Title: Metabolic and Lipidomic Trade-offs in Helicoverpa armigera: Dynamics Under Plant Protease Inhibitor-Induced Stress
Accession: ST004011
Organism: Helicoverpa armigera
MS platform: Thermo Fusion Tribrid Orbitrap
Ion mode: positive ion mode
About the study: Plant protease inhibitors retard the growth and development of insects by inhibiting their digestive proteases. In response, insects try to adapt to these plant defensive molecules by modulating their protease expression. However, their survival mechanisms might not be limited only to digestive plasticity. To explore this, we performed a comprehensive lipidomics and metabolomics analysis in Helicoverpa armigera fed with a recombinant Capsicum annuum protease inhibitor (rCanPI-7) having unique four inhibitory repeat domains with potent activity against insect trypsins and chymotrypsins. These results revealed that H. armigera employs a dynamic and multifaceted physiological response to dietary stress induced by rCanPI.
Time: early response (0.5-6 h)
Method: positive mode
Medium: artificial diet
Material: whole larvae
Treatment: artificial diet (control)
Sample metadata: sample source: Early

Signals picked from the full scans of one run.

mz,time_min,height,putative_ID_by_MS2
840.6485,12.86,3.8e6,
696.5933,12.86,1.6e6,C45H78NO4+
682.6350,12.92,2.6e6,C42H83NO5 [M+H]+
638.6084,12.92,1.5e6,C40H80NO4+
680.5831,12.92,1.4e6,
930.7764,12.95,1.7e7,C57H104NO8+
904.7609,12.95,9.0e6,C55H98O8 [M+NH4]+
619.5278,12.95,7.1e6,
902.7455,12.95,3.1e6,
841.6519,12.95,2.0e6,
908.7348,12.95,1.3e6,
814.6327,12.98,2.9e7,C46H88NO8P [M+H]+
640.5883,12.98,1.0e7,DG 36:1; C39H74O5 [M+NH4]+
614.5725,12.98,8.6e6,DG 34:0; C37H72O5 [M+NH4]+
579.5352,12.98,4.8e6,C37H71O4+
645.5436,12.98,2.8e6,
909.7165,12.98,2.6e6,
836.6148,12.98,1.5e6,
758.2231,12.98,1.2e6,
913.7691,13.01,6.5e6,
760.6219,13.04,2.1e6,C43H87NO7P+
932.7916,13.07,1.2e7,C57H106NO8+
937.7465,13.07,5.6e6,C57H102NaO8+
666.6037,13.07,4.1e6,DG 38:2; C41H76O5 [M+NH4]+
762.6576,13.07,2.1e6,
784.6222,13.07,1.2e6,
906.7766,13.11,7.2e6,
656.5829,13.11,6.9e6,TG 36:0; C39H74O6 [M+NH4]+
803.6645,13.11,4.0e6,
911.7316,13.11,2.9e6,
798.6381,13.11,1.3e6,C46H88NO7P [M+H]+
624.6296,13.14,1.7e7,
915.7055,13.21,4.8e6,
884.7348,13.21,2.2e6,
661.5384,13.21,1.2e6,C39H74O6 [M+Na]+
910.7502,13.24,1.6e7,C57H100NO7+
802.6330,13.24,3.6e6,PC 37:1; C45H88NO8P [M+H]+
773.6540,13.24,3.5e6,SM 39:1;O2; C44H89N2O6P [M+H]+
647.4597,13.27,9.2e7,C42H64O3P+
682.5987,13.27,3.5e6,TG 38:1; C41H76O6 [M+NH4]+
785.6540,13.30,3.8e6,C45H90N2O6P+
939.7618,13.30,2.3e6,
913.7458,13.30,1.8e6,
814.6712,13.33,1.5e7,C47H93NO7P+
934.8073,13.33,4.8e6,
908.7923,13.33,3.3e6,C55H106NO8+
872.7349,13.37,1.8e6,
642.6040,13.40,4.8e6,DG 36:0; C39H76O5 [M+NH4]+
647.5584,13.40,2.8e6,
607.5666,13.40,1.7e6,C39H75O4+
860.7348,13.43,8.6e6,
865.6903,13.43,2.0e6,
917.7205,13.49,2.3e7,
886.7507,13.49,1.9e7,
939.7785,13.49,4.8e6,
891.7060,13.49,3.5e6,
933.6953,13.49,1.6e6,
912.7668,13.52,1.2e8,
684.6145,13.55,4.7e6,TG 38:0; C41H78O6 [M+NH4]+
699.5965,13.58,1.5e6,
918.8006,13.61,1.3e6,
874.7506,13.64,4.2e6,
710.6302,13.64,1.5e6,TG 40:1; C43H80O6 [M+NH4]+
900.7664,13.64,1.4e6,
787.6696,13.67,2.5e6,
867.7058,13.70,2.1e6,
862.7500,13.73,1.1e7,
836.7345,13.73,2.2e6,
893.7201,13.76,1.3e7,
816.6481,13.76,5.6e6,PC 38:1; C46H90NO8P [M+H]+
884.7350,13.76,1.6e6,
914.7809,13.79,1.7e8,
888.7655,13.79,1.2e8,C55H102NO7+
919.7353,13.79,2.1e7,
941.7921,13.79,5.0e6,
935.7102,13.79,1.2e6,
812.6549,13.88,6.0e7,
876.7654,13.88,6.2e6,
795.6286,13.88,4.2e6,
817.6105,13.88,3.5e6,
892.7388,13.88,2.9e6,
800.6530,13.88,2.3e6,
839.6660,13.88,1.8e6,
712.6449,13.91,3.4e6,TG 40:0; C43H82O6 [M+NH4]+
902.7807,13.91,3.1e6,
764.6762,13.97,2.4e6,
738.6606,13.97,1.7e6,
838.7494,13.97,1.4e6,C51H100NO7+
921.7501,14.00,1.5e7,
816.7072,14.00,1.3e7,
842.6632,14.00,3.2e6,C48H92NO8P [M+H]+
790.6914,14.00,3.1e6,TG 46:3; C49H88O6 [M+NH4]+
895.7352,14.03,1.2e7,
869.7207,14.03,1.3e6,
916.7956,14.06,1.6e8,
890.7807,14.06,1.5e8,C55H104NO7+
864.7649,14.06,1.8e7,
842.7228,14.06,1.5e7,
943.8083,14.06,4.0e6,
868.7385,14.09,2.7e7,
